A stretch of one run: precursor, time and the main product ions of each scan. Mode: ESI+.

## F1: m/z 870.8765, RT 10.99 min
579.5280 | 6;
580.5332 | 27;
581.5389 | 72;
582.5410 | 100;
583.5460 | 60

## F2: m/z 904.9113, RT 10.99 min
519.4347 | 10;
575.4951 | 13;
577.5049 | 10;
579.5255 | 11;
603.5346 | 100;
604.5308 | 10;
605.5468 | 99;
607.5508 | 16;
607.5748 | 36;
619.5387 | 16;
627.5344 | 9;
631.5660 | 41;
633.5823 | 51;
647.5872 | 9;
661.6039 | 38;
661.6229 | 6;
851.8583 | 9;
869.9000 | 18

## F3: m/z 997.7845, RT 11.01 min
315.2285 | 13;
389.2651 | 4;
641.5084 | 100;
871.7668 | 7;
997.7972 | 48

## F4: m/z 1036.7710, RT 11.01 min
841.8552 | 2;
842.8492 | 24;
871.7690 | 12;
872.7728 | 100;
1003.8282 | 2;
1019.9146 | 2;
1036.7814 | 45

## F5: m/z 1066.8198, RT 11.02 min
217.0186 | 9;
871.7627 | 14;
872.7722 | 100

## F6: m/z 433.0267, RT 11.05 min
104.9935 | 9;
186.9950 | 21;
195.0355 | 8;
217.0206 | 11;
221.0094 | 3;
238.0858 | 4;
238.9996 | 100;
239.0913 | 3;
263.0545 | 4;
268.9980 | 38;
303.0098 | 5;
314.9807 | 7;
333.0086 | 3;
345.0514 | 4;
372.9539 | 5;
433.0291 | 43

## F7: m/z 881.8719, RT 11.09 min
552.5056 | 1;
579.5316 | 12;
580.5355 | 22;
593.5474 | 1;
594.5482 | 3;
607.5633 | 4;
608.5661 | 10;
742.7381 | 1;
808.7852 | 2;
881.8638 | 100

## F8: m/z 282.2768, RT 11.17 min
55.0580 | 7;
83.0877 | 6;
93.0713 | 9;
115.0353 | 8;
116.9679 | 14;
121.1030 | 6;
162.0021 | 15;
180.0161 | 9;
180.9780 | 57;
195.0352 | 25;
222.0596 | 11;
223.9807 | 5;
247.2398 | 13;
265.1437 | 5;
265.1709 | 9;
265.2001 | 17;
265.2478 | 14;
282.2790 | 100

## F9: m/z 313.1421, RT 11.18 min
62.9836 | 21;
91.0550 | 83;
104.9951 | 8;
105.0291 | 39;
121.0300 | 3;
144.9882 | 22;
149.0229 | 74;
187.0301 | 25;
205.0869 | 12;
205.1016 | 4;
226.9891 | 100;
227.0166 | 4;
253.0017 | 4;
269.0369 | 42;
296.2026 | 3;
313.1390 | 10

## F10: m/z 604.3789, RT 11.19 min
121.0652 | 3;
163.0783 | 2;
177.1261 | 24;
207.0995 | 19;
217.0232 | 1;
218.1276 | 1;
219.1313 | 2;
263.1643 | 43;
439.9745 | 1;
475.2350 | 18;
531.2927 | 3;
543.9182 | 1;
544.0087 | 1;
544.1339 | 1;
587.3557 | 1;
602.4324 | 3;
602.4445 | 2;
604.3799 | 100

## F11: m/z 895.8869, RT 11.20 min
579.5315 | 26;
580.5345 | 45;
594.5547 | 2;
607.5605 | 50;
608.5663 | 100;
622.5853 | 4;
650.6118 | 4;
822.8119 | 2

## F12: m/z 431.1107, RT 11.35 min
116.9680 | 18;
134.9780 | 2;
195.0352 | 65;
237.0818 | 100;
431.1060 | 12

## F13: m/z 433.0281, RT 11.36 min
104.9928 | 12;
186.9950 | 26;
217.0173 | 14;
220.9585 | 3;
237.0767 | 4;
238.0893 | 6;
238.9985 | 100;
239.0908 | 5;
262.9749 | 7;
268.9974 | 43;
303.0043 | 6;
308.9590 | 3;
312.9915 | 3;
314.9897 | 3;
345.0526 | 3;
350.9534 | 7;
372.9466 | 4;
433.0216 | 44

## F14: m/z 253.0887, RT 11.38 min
59.0636 | 41;
88.9380 | 3;
114.9521 | 3;
116.9682 | 81;
134.9795 | 6;
152.9897 | 3;
195.0368 | 100;
253.0901 | 10

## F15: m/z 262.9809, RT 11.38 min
64.9824 | 1;
101.0099 | 14;
104.9929 | 52;
116.9684 | 10;
180.9752 | 8;
195.0311 | 10;
195.0439 | 8;
262.9816 | 100

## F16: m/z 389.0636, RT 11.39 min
116.9684 | 32;
134.9799 | 6;
152.9884 | 2;
195.0357 | 100;
329.0053 | 3;
371.0529 | 17;
389.0635 | 7

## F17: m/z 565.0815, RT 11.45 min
116.9680 | 3;
195.0349 | 26;
268.9486 | 4;
310.9951 | 6;
329.0060 | 16;
353.0427 | 3;
371.0534 | 100;
565.0792 | 7

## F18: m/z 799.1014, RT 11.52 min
217.0172 | 57;
393.0333 | 2;
411.0453 | 100;
587.0677 | 4;
605.0728 | 30;
725.7005 | 3;
799.1013 | 17

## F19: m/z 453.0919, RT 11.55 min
217.0170 | 35;
259.0659 | 100;
277.0689 | 3;
371.1545 | 2;
392.9934 | 2;
453.0905 | 30

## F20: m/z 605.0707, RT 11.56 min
217.0172 | 100;
411.0453 | 89;
605.0729 | 13

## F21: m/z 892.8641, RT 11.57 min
323.0990 | 12;
563.5373 | 17;
565.5601 | 14;
575.3730 | 12;
577.5142 | 15;
591.5709 | 35;
593.5865 | 48;
619.5982 | 68;
621.6229 | 10;
810.6133 | 13;
827.6608 | 31;
834.5644 | 12;
834.5956 | 23;
845.6658 | 24;
857.6971 | 42;
875.7090 | 11;
875.8506 | 12;
892.8613 | 100

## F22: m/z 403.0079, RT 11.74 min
80.9505 | 2;
238.9989 | 100;
240.9135 | 2;
262.9808 | 3;
264.9565 | 6;
282.9379 | 3;
282.9634 | 8;
298.9232 | 3;
298.9565 | 3;
320.9377 | 3;
320.9527 | 5;
321.0010 | 67;
324.8597 | 2;
342.9371 | 21;
342.9843 | 4;
344.9921 | 5;
385.9750 | 3;
403.0106 | 26

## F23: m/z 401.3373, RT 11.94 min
59.0627 | 16;
105.0290 | 6;
195.0367 | 12;
207.0984 | 7;
217.0178 | 10;
227.0598 | 11;
238.9998 | 24;
240.2338 | 10;
259.0634 | 69;
269.1062 | 10;
289.0661 | 6;
296.9551 | 9;
340.9509 | 27;
340.9955 | 11;
341.0682 | 13;
341.0892 | 22;
383.3276 | 9;
401.3395 | 100

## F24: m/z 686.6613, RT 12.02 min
123.1169 | 3;
343.0119 | 1;
430.0986 | 1;
523.4704 | 1;
635.3741 | 1;
649.6041 | 1;
650.1177 | 3;
651.4133 | 1;
669.4219 | 1;
686.6627 | 100

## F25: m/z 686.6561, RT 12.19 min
123.1154 | 3;
343.0211 | 1;
431.0899 | 1;
523.4687 | 1;
635.3836 | 1;
649.6112 | 2;
650.1216 | 2;
669.4319 | 1;
684.4551 | 1;
686.6641 | 100

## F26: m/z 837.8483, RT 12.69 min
643.5267 | 1;
651.5316 | 2;
652.5359 | 17;
696.4991 | 1;
837.8490 | 100

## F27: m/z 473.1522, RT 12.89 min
116.9682 | 15;
134.9789 | 5;
195.0354 | 80;
217.0161 | 2;
237.0823 | 100;
279.0937 | 16;
308.9652 | 2;
412.9615 | 3;
428.9989 | 3;
473.1568 | 24

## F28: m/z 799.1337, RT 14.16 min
217.0172 | 57;
393.0354 | 3;
411.0454 | 100;
587.0644 | 3;
605.0730 | 31

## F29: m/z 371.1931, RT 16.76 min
59.0630 | 21;
116.9681 | 47;
129.0548 | 2;
134.9781 | 5;
184.8557 | 5;
192.8964 | 2;
195.0355 | 100;
268.9489 | 11;
284.9455 | 2;
288.9908 | 3;
293.0037 | 2;
295.0009 | 3;
310.9962 | 16;
329.0062 | 29;
353.0411 | 7;
371.1949 | 11

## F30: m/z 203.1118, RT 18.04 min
82.9989 | 59;
101.0092 | 100;
102.0130 | 4;
102.9701 | 5;
111.0044 | 5;
119.0206 | 23;
119.0851 | 4;
125.0244 | 5;
142.9424 | 6;
143.0199 | 20;
143.0561 | 47;
161.0291 | 10;
161.0659 | 25;
161.9670 | 7;
162.0267 | 4;
167.0767 | 4;
173.1031 | 3;
203.1102 | 18

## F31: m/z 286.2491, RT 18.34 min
59.0626 | 100;
133.1050 | 4;
166.0053 | 4;
184.9957 | 4;
215.1817 | 7;
223.2059 | 3;
226.0254 | 3;
251.1248 | 4;
251.1998 | 15;
251.2088 | 5;
254.1100 | 4;
269.1069 | 3;
269.1427 | 4;
269.1717 | 7;
269.2080 | 13;
269.2243 | 3;
269.2450 | 12;
286.2468 | 32

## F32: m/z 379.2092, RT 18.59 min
98.9761 | 4;
149.0223 | 9;
154.9319 | 5;
172.9422 | 11;
196.9426 | 5;
214.9530 | 100;
216.9483 | 3;
232.9635 | 25;
256.9637 | 22;
256.9987 | 10;
258.9537 | 30;
274.9745 | 10;
275.0113 | 12;
276.9521 | 6;
276.9737 | 5;
318.9437 | 4;
319.0004 | 8;
337.0102 | 3

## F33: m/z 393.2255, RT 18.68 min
149.0239 | 100;
195.0384 | 29;
216.9489 | 38;
218.9252 | 15;
253.0876 | 13;
261.1507 | 16;
270.9220 | 16;
272.9515 | 16;
279.1539 | 14;
288.9190 | 22;
289.0083 | 19;
290.9199 | 26;
330.9396 | 18;
332.9169 | 32;
350.9359 | 16;
374.9337 | 17;
376.2568 | 48;
393.2247 | 32

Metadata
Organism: Mus musculus
Method: positive ion mode
Material: Retina
Genotype: db/m control
Health: control
Title: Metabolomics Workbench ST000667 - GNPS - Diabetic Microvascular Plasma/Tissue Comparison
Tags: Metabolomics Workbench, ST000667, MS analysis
